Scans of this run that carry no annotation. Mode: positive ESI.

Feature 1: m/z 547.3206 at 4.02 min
225.1690 = 7
227.1508 = 8
245.0860 = 8
327.2227 = 7
345.2782 = 7
357.2454 = 11
361.2972 = 7
401.3621 = 8
403.4273 = 6
417.3065 = 37
427.2054 = 6
447.3390 = 7
449.1938 = 14
459.3369 = 15
470.3956 = 10
471.3332 = 10
472.3709 = 8
473.3578 = 10
484.3611 = 7
485.3760 = 9
487.2518 = 20
489.3954 = 18
501.5096 = 13
503.4528 = 7
511.5043 = 13
512.3759 = 29
529.2636 = 100
530.3122 = 58

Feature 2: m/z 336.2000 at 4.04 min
97.1182 = 8
111.0883 = 11
113.0766 = 7
121.1612 = 4
123.1538 = 14
142.1493 = 4
157.1946 = 5
159.1923 = 4
164.1786 = 8
173.1591 = 5
185.0536 = 5
189.0181 = 4
204.2371 = 4
206.2090 = 5
220.1631 = 4
222.2046 = 7
231.1505 = 4
245.1934 = 4
248.1046 = 10
269.1994 = 5
276.1287 = 6
278.2201 = 14
290.2904 = 8
291.1647 = 5
300.2561 = 9
301.1207 = 13
318.1994 = 100
319.1273 = 42

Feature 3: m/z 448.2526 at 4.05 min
97.1306 = 17
99.1042 = 16
101.0876 = 7
109.0609 = 14
111.0462 = 11
113.0597 = 12
115.1372 = 15
123.1367 = 15
125.1313 = 9
137.1246 = 8
139.0641 = 8
141.0380 = 11
157.1384 = 20
165.1032 = 7
169.0937 = 30
170.9933 = 7
187.0933 = 12
204.1449 = 9
229.1166 = 9
318.2076 = 45
371.2186 = 14
381.2701 = 12
385.1144 = 17
403.2863 = 11
413.2235 = 37
429.3875 = 13
430.4385 = 37
431.2320 = 100

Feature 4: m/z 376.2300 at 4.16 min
97.1013 = 15
99.0670 = 39
100.9892 = 4
109.0966 = 5
111.1319 = 8
113.0506 = 11
115.0737 = 7
123.0962 = 7
125.0393 = 5
141.0940 = 6
153.1714 = 4
155.1267 = 5
157.1033 = 56
169.1598 = 8
171.1160 = 4
215.2465 = 5
246.1951 = 4
299.1271 = 7
301.2217 = 4
313.3055 = 4
316.3887 = 5
325.2604 = 4
331.2527 = 6
340.3476 = 6
341.2012 = 42
357.3472 = 4
358.4055 = 23
359.2098 = 100

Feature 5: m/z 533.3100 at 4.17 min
123.1130 = 14
211.0437 = 10
255.0785 = 8
269.1821 = 9
289.3337 = 10
329.3103 = 9
343.2462 = 12
345.1199 = 11
363.2319 = 9
385.1797 = 10
403.1760 = 54
419.2878 = 11
433.3636 = 12
445.3419 = 30
455.4030 = 8
457.3868 = 15
471.3435 = 13
473.2682 = 44
475.4002 = 28
487.4017 = 10
489.4729 = 14
496.9612 = 11
498.3646 = 33
514.7430 = 21
515.4102 = 100
516.3280 = 93
521.8027 = 13
524.8344 = 69

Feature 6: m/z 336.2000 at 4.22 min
97.0994 = 9
113.1500 = 12
123.0926 = 14
131.1413 = 5
141.1860 = 4
143.0844 = 4
157.1409 = 7
164.1830 = 5
206.1876 = 5
218.2660 = 8
222.1949 = 11
227.2001 = 5
248.2242 = 13
273.1685 = 5
274.2405 = 6
276.1620 = 21
277.2118 = 4
278.2439 = 12
285.1529 = 9
290.2347 = 13
292.2187 = 9
294.2729 = 7
300.2031 = 6
301.2704 = 12
305.2216 = 5
308.2180 = 8
318.2649 = 100
319.2498 = 49

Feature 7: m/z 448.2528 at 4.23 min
97.0559 = 19
99.0989 = 22
101.0615 = 8
109.0694 = 15
111.1129 = 12
113.0901 = 17
115.0916 = 18
123.0010 = 17
125.0193 = 8
137.0769 = 11
141.1363 = 17
155.1566 = 8
157.0654 = 19
169.0428 = 35
187.0673 = 8
204.1476 = 14
229.0549 = 9
301.2364 = 9
318.1870 = 49
371.2209 = 16
381.3452 = 8
385.2157 = 12
397.2365 = 11
403.2158 = 12
413.1865 = 38
429.4232 = 11
430.4568 = 47
431.2129 = 100

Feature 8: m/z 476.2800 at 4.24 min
99.0720 = 5
111.0555 = 5
113.0248 = 7
115.1050 = 3
123.0531 = 11
139.1481 = 4
157.0052 = 6
169.1061 = 4
181.1344 = 6
215.1685 = 4
227.2584 = 4
303.2803 = 3
346.2500 = 13
399.1985 = 9
401.2239 = 5
413.2199 = 5
416.2874 = 5
425.2936 = 3
431.3122 = 3
441.2043 = 18
457.3677 = 6
458.3481 = 18
459.2271 = 100

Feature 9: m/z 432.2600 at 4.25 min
99.0485 = 6
111.1281 = 5
113.1235 = 6
123.1231 = 5
127.1147 = 3
157.1635 = 5
171.1333 = 3
302.2995 = 6
355.2551 = 5
369.3393 = 3
381.3022 = 6
397.2683 = 13
413.3711 = 3
414.4956 = 13
415.2599 = 100

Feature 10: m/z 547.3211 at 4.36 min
211.1239 = 8
229.2387 = 5
247.0750 = 6
262.2784 = 6
269.0973 = 6
273.1310 = 9
359.3017 = 7
373.3245 = 6
416.2585 = 6
417.2249 = 31
427.2641 = 6
433.2433 = 9
449.0604 = 9
459.3287 = 11
470.3284 = 6
471.3911 = 5
473.3406 = 6
486.6765 = 6
487.3279 = 24
489.4085 = 17
501.4986 = 9
503.3885 = 8
511.3955 = 14
512.3307 = 28
519.4081 = 7
529.1996 = 100
530.2690 = 43
538.6438 = 13

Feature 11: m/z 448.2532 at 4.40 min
97.0520 = 16
99.0288 = 22
101.1335 = 9
109.0342 = 12
111.0876 = 9
113.0741 = 14
115.0618 = 14
122.9944 = 19
125.0855 = 9
127.0649 = 8
139.1133 = 8
141.1029 = 13
157.0683 = 14
165.1557 = 8
169.0579 = 34
187.1535 = 9
318.1960 = 48
371.2610 = 13
372.9347 = 7
381.2477 = 9
385.3646 = 7
388.3522 = 8
397.2692 = 8
403.2310 = 10
413.2096 = 32
429.3107 = 14
430.3209 = 29
431.2175 = 100

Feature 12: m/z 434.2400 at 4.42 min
97.0722 = 14
99.1278 = 19
109.0541 = 6
111.1336 = 12
113.0441 = 13
115.0819 = 8
123.1074 = 18
125.1531 = 7
127.0782 = 5
137.1368 = 8
141.1460 = 8
153.0855 = 6
157.1241 = 18
169.1317 = 7
171.0976 = 9
215.1945 = 8
229.1277 = 5
304.1914 = 12
357.1946 = 8
371.2591 = 7
374.2848 = 8
383.3306 = 7
389.3036 = 9
398.2711 = 7
399.2082 = 33
415.3193 = 25
416.3303 = 35
417.2426 = 100

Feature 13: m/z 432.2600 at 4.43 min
97.0835 = 3
99.0607 = 6
111.1170 = 4
113.1061 = 6
123.1146 = 5
127.0676 = 3
157.1440 = 5
167.1701 = 3
169.1845 = 4
171.1713 = 4
302.1973 = 4
355.2577 = 6
369.2439 = 4
381.2549 = 5
397.2484 = 12
413.4524 = 4
415.2874 = 100

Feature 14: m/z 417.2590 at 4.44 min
97.0344 = 7
99.0560 = 13
111.1191 = 7
113.0327 = 8
153.1167 = 3
157.0573 = 13
169.2058 = 7
185.1476 = 3
341.1572 = 19
343.1826 = 4
355.3123 = 6
358.2123 = 5
367.2927 = 4
373.1198 = 6
382.0488 = 4
383.1631 = 25
399.4026 = 5
401.2187 = 100

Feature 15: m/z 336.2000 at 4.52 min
97.0785 = 14
99.0976 = 6
101.0905 = 12
111.0915 = 7
113.0735 = 13
131.1187 = 5
137.1342 = 5
139.1147 = 4
141.1128 = 4
164.1863 = 4
179.1268 = 4
204.2585 = 6
206.1558 = 5
218.1555 = 5
222.1457 = 16
248.2297 = 7
269.2173 = 4
276.1591 = 15
278.2086 = 13
285.2752 = 7
290.3023 = 4
292.3012 = 9
294.2341 = 5
300.3091 = 10
301.2911 = 8
318.2607 = 100
319.1576 = 34
321.3351 = 4

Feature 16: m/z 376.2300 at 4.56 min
95.1154 = 4
97.0676 = 12
99.1063 = 36
101.0576 = 5
109.0954 = 5
111.1062 = 6
113.0438 = 12
115.1088 = 7
123.1445 = 9
124.9595 = 4
127.0382 = 4
141.0977 = 5
142.0995 = 3
157.0378 = 60
169.0639 = 8
171.1577 = 4
215.1583 = 4
299.1805 = 6
301.1583 = 5
313.1606 = 4
316.2908 = 6
317.1627 = 3
325.2952 = 5
331.2514 = 7
341.0890 = 41
357.3717 = 5
358.4042 = 28
359.1935 = 100

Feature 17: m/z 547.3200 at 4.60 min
123.1276 = 7
169.1616 = 7
269.1524 = 6
327.2635 = 7
361.3414 = 7
362.2231 = 8
417.2991 = 45
427.2223 = 9
431.3750 = 7
447.3853 = 8
449.1024 = 12
459.3520 = 22
470.3359 = 7
471.2946 = 10
472.4137 = 7
473.2864 = 8
485.4685 = 8
487.2729 = 34
489.5201 = 14
501.3699 = 9
503.3010 = 10
511.4071 = 14
512.2914 = 23
528.6876 = 30
529.4404 = 100
530.3571 = 63
538.4144 = 8
539.0165 = 11

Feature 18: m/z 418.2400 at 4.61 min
97.0399 = 8
99.0427 = 14
109.1254 = 4
110.9889 = 8
113.0457 = 9
115.1512 = 4
123.1448 = 10
125.1210 = 5
137.1257 = 4
139.0386 = 4
141.0995 = 6
153.1828 = 5
157.0177 = 10
169.1326 = 5
171.1198 = 4
232.2235 = 3
255.2249 = 4
330.1913 = 3
337.3372 = 4
341.2869 = 14
343.3310 = 4
355.2469 = 7
358.2854 = 6
367.4070 = 6
373.3820 = 6
383.3202 = 26
400.4516 = 34
401.2308 = 100

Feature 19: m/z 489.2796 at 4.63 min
123.1291 = 6
169.0638 = 8
255.1655 = 6
257.1266 = 6
282.9570 = 7
285.1175 = 8
313.2137 = 6
343.1327 = 6
359.2069 = 17
369.1589 = 6
389.3326 = 7
401.1938 = 11
414.7661 = 8
425.2185 = 6
426.2916 = 9
427.4499 = 6
429.2161 = 24
431.2184 = 18
443.3278 = 12
444.3410 = 7
445.2237 = 9
453.3654 = 12
454.3558 = 21
470.5212 = 21
471.3122 = 100
472.3462 = 73
480.8458 = 44
481.5868 = 7

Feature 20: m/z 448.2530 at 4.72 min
97.0078 = 16
99.0391 = 20
109.0189 = 15
111.0410 = 13
113.0708 = 12
115.0838 = 18
123.0709 = 16
125.0766 = 8
127.1169 = 8
136.9767 = 7
139.1564 = 9
141.1024 = 15
143.1326 = 8
157.0846 = 11
169.0532 = 34
187.1513 = 10
204.0649 = 9
229.0729 = 8
318.2117 = 42
371.3003 = 11
381.1654 = 8
385.2411 = 10
397.2289 = 9
403.2207 = 12
413.3194 = 23
429.4230 = 14
430.3262 = 20
431.2849 = 100

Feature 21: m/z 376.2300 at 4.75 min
97.1145 = 19
99.0580 = 45
101.0173 = 9
109.0420 = 7
111.0323 = 7
113.0558 = 11
115.1136 = 9
123.0650 = 10
125.0761 = 6
127.0047 = 6
137.1520 = 3
139.0856 = 7
141.1670 = 8
155.1174 = 4
157.0445 = 58
169.1175 = 10
171.1235 = 5
215.1321 = 4
246.1909 = 6
299.1957 = 10
313.0710 = 8
316.2880 = 5
325.2604 = 4
331.2544 = 6
341.1259 = 50
348.2396 = 3
357.3674 = 8
359.2006 = 100

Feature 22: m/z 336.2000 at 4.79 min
97.1026 = 14
99.1157 = 7
113.0809 = 7
123.0851 = 7
131.1608 = 6
137.1600 = 5
141.1348 = 4
163.1561 = 4
164.1934 = 7
218.2099 = 5
222.2255 = 4
227.2132 = 4
247.1784 = 6
248.2802 = 11
261.2393 = 4
264.2612 = 5
274.3030 = 4
276.2792 = 15
278.2742 = 10
290.2712 = 8
292.1414 = 4
294.2216 = 8
295.0383 = 4
300.2422 = 9
301.1574 = 8
308.1098 = 5
318.2462 = 100
319.2282 = 38

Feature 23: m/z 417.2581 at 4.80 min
95.0339 = 4
97.1045 = 9
99.1034 = 11
101.0669 = 4
109.1268 = 5
111.1309 = 7
113.0397 = 8
115.0786 = 5
123.0491 = 6
125.0467 = 3
137.0807 = 3
139.1371 = 3
157.0263 = 10
169.0948 = 6
181.1507 = 3
227.1167 = 4
288.2664 = 5
337.2647 = 4
341.2008 = 10
355.1267 = 5
367.3108 = 4
373.2362 = 6
383.1650 = 24
400.3564 = 20
401.2197 = 100

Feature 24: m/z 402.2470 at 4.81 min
175.0991 = 4
177.1567 = 5
197.1413 = 5
210.8665 = 6
219.2271 = 5
255.1809 = 7
271.0949 = 13
273.1763 = 8
283.3538 = 18
291.2013 = 7
305.2727 = 5
307.2133 = 6
315.2536 = 9
326.2162 = 11
327.3804 = 5
328.3416 = 11
329.1505 = 63
340.3118 = 5
343.2379 = 19
345.3911 = 11
357.2736 = 15
358.3003 = 14
359.2444 = 7
361.2838 = 10
367.2523 = 13
368.3010 = 11
385.2663 = 100
386.2192 = 73

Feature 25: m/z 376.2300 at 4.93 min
97.1242 = 15
99.0181 = 34
101.0126 = 5
109.1233 = 5
111.0077 = 6
113.0549 = 10
115.0584 = 8
123.0593 = 7
125.0100 = 5
127.1146 = 6
137.0002 = 4
139.1532 = 4
141.1394 = 7
157.0582 = 51
165.1740 = 4
169.1252 = 10
211.1416 = 4
299.1688 = 7
301.1499 = 5
313.2001 = 4
316.1739 = 7
325.2514 = 4
331.2067 = 4
340.1448 = 4
341.1686 = 33
357.3877 = 8
358.3889 = 22
359.1654 = 100

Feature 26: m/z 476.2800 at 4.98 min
99.0192 = 6
111.1329 = 5
113.0171 = 10
115.0394 = 4
123.0618 = 9
125.0724 = 3
137.1517 = 3
139.1096 = 4
141.0330 = 3
157.0499 = 8
169.1339 = 4
171.0379 = 4
181.1331 = 5
215.1449 = 3
270.9435 = 4
303.1924 = 4
346.2400 = 14
399.2054 = 8
401.0857 = 4
415.0669 = 4
416.2113 = 3
420.3333 = 4
431.2901 = 5
440.6928 = 7
441.3323 = 15
457.2657 = 11
458.2595 = 20
459.2430 = 100

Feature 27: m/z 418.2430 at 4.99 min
95.0852 = 54
97.0652 = 48
99.0434 = 52
105.8784 = 38
109.1003 = 58
123.0802 = 80
221.2806 = 41
262.1245 = 39
289.1109 = 46
320.9484 = 43
357.2354 = 40
401.3036 = 100
405.1854 = 39

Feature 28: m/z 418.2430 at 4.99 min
111.0571 = 5
123.0743 = 8
163.1250 = 5
175.1665 = 5
233.2597 = 4
247.2826 = 4
275.0536 = 6
289.2635 = 5
291.3057 = 7
293.3020 = 7
305.1037 = 4
319.2696 = 7
331.2395 = 12
347.2909 = 4
355.3300 = 4
356.2406 = 6
359.1768 = 27
361.1499 = 16
363.2771 = 7
373.3006 = 13
374.3800 = 5
375.3630 = 7
377.3976 = 6
383.3151 = 14
384.2952 = 9
400.4373 = 6
401.3311 = 100
402.2598 = 51

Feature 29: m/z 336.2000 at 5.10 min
97.0429 = 10
99.1273 = 6
101.1136 = 10
109.1275 = 6
113.1274 = 4
115.1214 = 13
123.0785 = 10
124.1204 = 4
131.1712 = 4
137.0973 = 6
155.0993 = 4
159.1167 = 5
163.9503 = 5
178.0518 = 4
206.2290 = 4
222.1308 = 14
234.1314 = 5
247.1661 = 3
260.2078 = 4
264.1780 = 3
276.1689 = 9
277.2052 = 5
278.2172 = 8
294.2505 = 5
300.2973 = 10
301.2240 = 8
318.2011 = 100
319.1749 = 34

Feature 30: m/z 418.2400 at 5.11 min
97.0911 = 8
99.0234 = 13
111.0878 = 7
113.0733 = 8
115.0202 = 5
123.0405 = 8
125.0488 = 4
137.1627 = 4
139.0832 = 4
141.1439 = 4
153.0345 = 4
155.1629 = 3
157.1335 = 12
167.1106 = 3
169.1273 = 5
171.0571 = 5
227.1002 = 4
288.1596 = 5
341.1912 = 16
355.2715 = 6
358.2842 = 8
367.2647 = 4
372.1179 = 3
373.2409 = 4
383.1367 = 27
399.4617 = 5
400.3206 = 24
401.2043 = 100

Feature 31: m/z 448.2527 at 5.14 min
97.1084 = 20
99.1302 = 22
101.0981 = 8
109.0563 = 16
113.1006 = 12
115.0805 = 16
123.1283 = 14
125.0893 = 11
137.1224 = 8
139.1595 = 8
141.1508 = 13
155.0558 = 8
157.1038 = 16
169.1058 = 31
187.1269 = 13
203.9655 = 13
229.2450 = 7
301.2937 = 8
318.2339 = 43
371.3526 = 9
373.2580 = 9
385.3487 = 10
397.2545 = 10
403.1631 = 20
413.2549 = 31
429.3625 = 17
430.4869 = 50
431.2694 = 100

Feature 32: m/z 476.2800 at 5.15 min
99.0730 = 4
111.0990 = 5
113.0476 = 11
115.0722 = 3
123.0391 = 11
137.1105 = 4
139.1714 = 4
141.1528 = 3
157.1490 = 8
169.1496 = 5
171.0758 = 4
179.1314 = 3
181.1910 = 5
215.1922 = 5
232.0729 = 3
346.2143 = 14
399.3252 = 10
401.3321 = 3
413.3561 = 3
416.3646 = 4
417.2265 = 3
420.2948 = 7
425.3701 = 5
431.2595 = 4
441.1445 = 25
457.3371 = 11
458.4597 = 21
459.2854 = 100

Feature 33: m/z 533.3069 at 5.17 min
123.0681 = 8
169.1630 = 6
255.1261 = 8
305.2292 = 7
317.2031 = 5
343.1913 = 6
347.3483 = 6
359.0233 = 6
363.1787 = 5
403.1622 = 25
433.1988 = 8
435.1320 = 7
445.3163 = 15
456.1345 = 10
457.4413 = 5
459.1783 = 11
471.3505 = 13
473.2834 = 35
475.2964 = 14
487.3824 = 7
489.2622 = 7
497.3246 = 12
498.2777 = 21
515.2651 = 100
516.2950 = 49
521.9854 = 8
524.2921 = 6
524.9286 = 38

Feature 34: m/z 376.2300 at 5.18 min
97.0877 = 12
99.0489 = 38
101.0146 = 7
109.1489 = 5
111.0326 = 9
113.1213 = 12
115.0492 = 8
123.1628 = 10
125.1077 = 5
127.1202 = 5
139.1478 = 4
141.0409 = 6
153.1058 = 4
155.1888 = 4
157.0363 = 58
169.1028 = 10
171.0185 = 4
215.1931 = 6
246.1126 = 4
299.1217 = 8
301.1370 = 5
313.2140 = 6
316.2303 = 6
325.0990 = 4
331.3091 = 3
341.0818 = 39
358.4070 = 35
359.2118 = 100

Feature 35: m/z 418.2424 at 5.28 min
97.0641 = 37
99.0439 = 46
109.1010 = 64
122.1619 = 26
123.0801 = 100
223.8335 = 35
331.1891 = 34
347.7932 = 31
352.1837 = 29
401.3045 = 49

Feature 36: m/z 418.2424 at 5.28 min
99.1194 = 7
109.0769 = 4
123.1353 = 8
149.1345 = 4
150.8891 = 4
247.2493 = 3
249.0937 = 4
277.0997 = 4
289.2348 = 5
291.1488 = 5
293.2873 = 7
303.1933 = 5
305.1704 = 5
317.2997 = 4
331.2050 = 16
342.3212 = 5
345.3412 = 7
357.3510 = 6
359.1402 = 19
361.2821 = 13
363.2154 = 14
373.3127 = 12
375.2886 = 8
383.3548 = 12
384.2285 = 11
400.3694 = 6
401.2729 = 100
402.2351 = 42

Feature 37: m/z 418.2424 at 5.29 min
95.1127 = 4
97.1217 = 8
99.0172 = 10
109.1066 = 3
111.0979 = 6
113.0755 = 6
115.1143 = 3
123.1337 = 4
125.0935 = 5
141.1052 = 3
155.0014 = 4
157.0283 = 6
167.1400 = 3
169.0986 = 5
171.1409 = 3
181.1446 = 3
288.1350 = 4
341.2027 = 17
355.2338 = 3
358.1873 = 5
367.2854 = 4
373.2718 = 5
383.1522 = 21
400.1185 = 21
401.1853 = 100

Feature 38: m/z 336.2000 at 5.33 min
95.0969 = 9
97.1054 = 8
99.1365 = 6
113.0950 = 10
115.0583 = 5
121.1399 = 5
123.0975 = 10
131.0621 = 4
135.0175 = 4
141.0969 = 4
157.1177 = 4
164.1774 = 8
165.2058 = 4
204.1652 = 4
205.1526 = 4
222.1862 = 7
248.1031 = 11
276.3252 = 14
277.1608 = 5
278.2167 = 10
285.0332 = 4
290.2946 = 6
294.3150 = 5
300.3097 = 12
301.2489 = 7
317.3355 = 9
318.2151 = 100
319.2174 = 35

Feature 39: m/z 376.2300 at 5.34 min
97.1165 = 12
99.0348 = 46
101.0717 = 3
109.1410 = 5
111.1091 = 7
113.1380 = 10
115.1254 = 7
127.1061 = 5
137.1397 = 4
141.1036 = 11
149.1088 = 3
153.1476 = 4
155.1086 = 3
157.0471 = 57
169.1736 = 9
171.1212 = 7
246.2042 = 4
271.2009 = 4
299.1354 = 10
301.2249 = 4
313.3189 = 4
316.3559 = 5
325.2577 = 5
331.1015 = 4
341.2159 = 34
357.3356 = 10
358.3860 = 28
359.2578 = 100

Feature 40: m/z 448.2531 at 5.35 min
97.0450 = 15
99.0413 = 22
101.1261 = 7
109.1476 = 11
111.0991 = 8
113.1209 = 15
115.0441 = 21
123.1438 = 18
124.9969 = 8
137.1829 = 6
141.0687 = 13
155.0712 = 6
157.1094 = 20
167.1466 = 6
169.0905 = 35
187.1007 = 11
204.1271 = 13
318.2047 = 40
371.2009 = 13
381.2110 = 10
385.3360 = 9
397.2369 = 10
403.3243 = 19
412.4415 = 9
413.2864 = 29
429.3428 = 11
430.3614 = 34
431.3126 = 100

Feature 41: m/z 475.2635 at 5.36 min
99.0838 = 4
109.1363 = 3
111.1021 = 5
113.0796 = 9
123.0550 = 10
125.0861 = 3
137.0836 = 3
141.1252 = 3
157.1148 = 6
169.0879 = 3
181.1507 = 5
215.1502 = 4
303.2251 = 3
329.1109 = 4
346.3049 = 12
399.3102 = 9
413.2550 = 3
416.2452 = 4
420.2408 = 9
425.3863 = 3
431.3368 = 4
440.3900 = 3
441.2156 = 16
457.3659 = 13
458.3770 = 20
459.3026 = 100

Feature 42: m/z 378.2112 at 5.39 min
95.0814 = 19
97.0746 = 58
99.0407 = 89
100.9437 = 55
113.1227 = 60
115.0374 = 66
123.1322 = 43
129.0221 = 14
131.0602 = 14
137.1134 = 12
139.0585 = 12
141.1047 = 37
142.1451 = 10
157.1665 = 63
165.1529 = 11
171.1982 = 22
231.2233 = 13
248.1525 = 48
256.9448 = 15
287.1298 = 14
315.2443 = 11
318.1660 = 22
327.2513 = 12
332.2784 = 14
343.2775 = 31
359.3316 = 42
360.2417 = 100
361.2094 = 89

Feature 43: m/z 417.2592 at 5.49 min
95.1331 = 3
97.0640 = 7
99.0497 = 10
109.0518 = 4
111.1248 = 7
113.1041 = 7
115.1349 = 4
122.9647 = 10
127.1316 = 4
139.1663 = 4
141.1541 = 4
157.0326 = 12
169.0534 = 6
171.1514 = 4
195.1873 = 3
211.1974 = 3
288.2454 = 5
341.2790 = 14
343.1498 = 3
355.1973 = 7
358.1389 = 6
367.2589 = 4
373.2594 = 7
382.1478 = 4
383.2622 = 26
399.4231 = 8
400.3638 = 24
401.2112 = 100

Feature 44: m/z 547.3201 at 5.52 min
229.2047 = 5
257.2381 = 5
265.2265 = 6
303.3745 = 6
341.2919 = 5
347.2760 = 6
373.1680 = 5
416.2938 = 6
417.3093 = 20
427.2144 = 9
433.4483 = 8
449.1759 = 5
459.3582 = 13
471.4185 = 8
473.3493 = 5
485.4860 = 5
486.5356 = 6
487.4153 = 17
489.3624 = 15
501.4458 = 10
503.4185 = 6
511.2896 = 15
512.3093 = 18
528.6466 = 17
529.4523 = 100
530.3629 = 68
538.3918 = 6
539.2291 = 5

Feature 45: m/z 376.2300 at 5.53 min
99.0731 = 47
109.0740 = 4
111.1362 = 5
113.0718 = 13
115.1201 = 7
123.1359 = 10
125.1239 = 4
139.1380 = 3
141.1563 = 8
155.1380 = 3
157.0482 = 47
165.1873 = 3
169.1358 = 12
171.2083 = 5
183.1619 = 6
215.1334 = 4
229.2547 = 4
246.1731 = 7
299.2163 = 9
301.2020 = 7
313.2280 = 5
316.2454 = 6
325.2209 = 5
340.6948 = 9
341.3065 = 31
357.3209 = 7
358.2789 = 28
359.1661 = 100

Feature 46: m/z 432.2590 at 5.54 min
99.0380 = 5
109.1002 = 3
111.0773 = 4
113.1347 = 6
123.0644 = 5
157.1482 = 4
171.1264 = 5
302.2638 = 4
355.2689 = 4
381.1920 = 5
397.2335 = 13
413.4379 = 6
414.5026 = 15
415.2483 = 100

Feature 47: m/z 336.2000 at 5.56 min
99.1333 = 6
109.1211 = 4
111.1203 = 5
113.0835 = 5
115.0821 = 16
123.1609 = 11
124.1119 = 4
138.1230 = 3
164.1227 = 7
171.1611 = 5
206.1336 = 6
218.2264 = 4
222.2401 = 10
248.3009 = 10
260.1138 = 3
262.2446 = 4
274.1542 = 4
275.2716 = 5
276.2926 = 12
278.2335 = 11
290.2669 = 10
292.2471 = 3
300.1360 = 12
301.2918 = 13
308.3427 = 3
318.2332 = 100
319.1862 = 32

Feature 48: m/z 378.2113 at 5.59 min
85.0998 = 10
99.0586 = 59
101.0081 = 28
115.0917 = 43
123.0491 = 44
137.0969 = 14
141.0944 = 37
142.1690 = 21
151.0841 = 10
155.1076 = 19
157.1334 = 73
167.0310 = 8
171.1509 = 9
179.1351 = 8
191.2341 = 12
195.1967 = 11
231.2268 = 10
248.1448 = 36
290.1573 = 10
315.3489 = 9
318.1602 = 9
319.2205 = 10
332.3678 = 8
343.2294 = 12
359.4063 = 45
360.3505 = 100
361.2360 = 92
363.3908 = 9

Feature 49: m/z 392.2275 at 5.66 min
95.1297 = 9
97.0371 = 20
99.0450 = 23
109.1298 = 11
111.0697 = 10
113.0448 = 26
115.1437 = 13
123.1242 = 12
131.1077 = 7
139.0501 = 9
141.0390 = 7
153.1155 = 9
157.1422 = 18
169.0956 = 12
171.1000 = 9
227.0777 = 7
262.2523 = 13
280.2946 = 9
329.2467 = 10
332.2507 = 10
333.2968 = 8
341.2250 = 12
345.1847 = 7
347.1841 = 7
357.1691 = 37
373.2896 = 25
374.2542 = 68
375.1548 = 100

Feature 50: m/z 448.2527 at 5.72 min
97.0515 = 13
99.0422 = 22
101.0474 = 7
111.0522 = 9
113.0528 = 14
115.1331 = 13
123.1490 = 19
125.0099 = 12
137.1374 = 6
139.1620 = 6
141.1111 = 17
155.0596 = 8
157.1132 = 16
169.0388 = 33
171.1846 = 8
179.1841 = 6
187.0814 = 9
229.1869 = 8
301.1287 = 7
318.1638 = 37
371.2232 = 12
385.3311 = 8
388.3839 = 7
403.1990 = 17
413.2213 = 33
429.4254 = 15
430.4208 = 50
431.2409 = 100

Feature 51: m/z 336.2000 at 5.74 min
95.1265 = 3
101.0490 = 5
111.1310 = 4
123.0558 = 9
124.1402 = 4
136.1598 = 3
137.1367 = 3
173.1637 = 3
179.1870 = 3
208.1837 = 6
222.1741 = 12
238.2281 = 4
276.2079 = 9
277.0989 = 3
278.2532 = 8
285.2068 = 5
290.2600 = 3
294.0725 = 9
300.1573 = 13
301.3380 = 3
308.2422 = 7
317.2622 = 3
318.2927 = 100
319.1957 = 19

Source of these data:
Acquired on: LTQ Velos ETD
Method: LC-MS/MS lipidomics positive mode
Run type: blank
Dataset: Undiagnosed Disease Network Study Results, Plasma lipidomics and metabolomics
